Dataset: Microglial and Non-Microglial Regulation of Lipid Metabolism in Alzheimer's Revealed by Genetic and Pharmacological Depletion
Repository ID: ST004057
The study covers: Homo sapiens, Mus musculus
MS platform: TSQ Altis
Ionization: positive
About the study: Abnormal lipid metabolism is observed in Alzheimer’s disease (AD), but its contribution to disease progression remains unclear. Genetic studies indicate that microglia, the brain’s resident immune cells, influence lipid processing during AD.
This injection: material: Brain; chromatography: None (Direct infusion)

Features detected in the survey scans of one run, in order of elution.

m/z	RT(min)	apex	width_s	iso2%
711.1	0.74	4.4e5	11	-
624.7	0.74	4.2e5	6	-
614.4	0.74	3.9e5	10	-
626.7	0.74	3.6e5	19	-
951.5	0.74	3.3e5	27	-
736.7	0.75	5.7e5	7	-
627.2	0.75	4.6e5	17	-
609.1	0.75	4.0e5	4	-
910.5	0.75	3.8e5	33	-
862.8	0.75	3.7e5	5	-
623.9	0.75	3.4e5	13	-
942.5	0.75	3.3e5	275	-
988.4	0.75	3.1e5	265	-
565.2	0.76	7.0e5	30	-
641.4	0.76	6.4e5	18	-
639.6	0.76	4.5e5	3	-
559.5	0.76	3.9e5	8	-
747.9	0.76	3.9e5	12	-
746.1	0.76	3.9e5	5	-
531.9	0.76	3.8e5	13	-
665.5	0.76	3.7e5	265	-
958.5	0.76	3.3e5	279	-
602.1	0.76	3.2e5	14	-
657.5	0.77	6.4e5	270	-
888.5	0.77	5.1e5	19	-
606.3	0.77	4.9e5	27	-
592.2	0.77	4.3e5	29	-
579.3	0.77	4.2e5	28	-
638.5	0.77	4.2e5	4	-
876.6	0.77	4.0e5	17	-
685.5	0.77	4.0e5	16	-
860.8	0.77	3.9e5	6	-
635.9	0.77	3.7e5	13	-
718.1	0.77	3.6e5	6	-
912.5	0.77	3.1e5	16	-
984.5	0.77	3.1e5	263	-
507.2	0.78	7.0e5	31	-
656.4	0.78	5.6e5	257	-
659.0	0.78	4.3e5	5	-
587.3	0.78	4.0e5	28	-
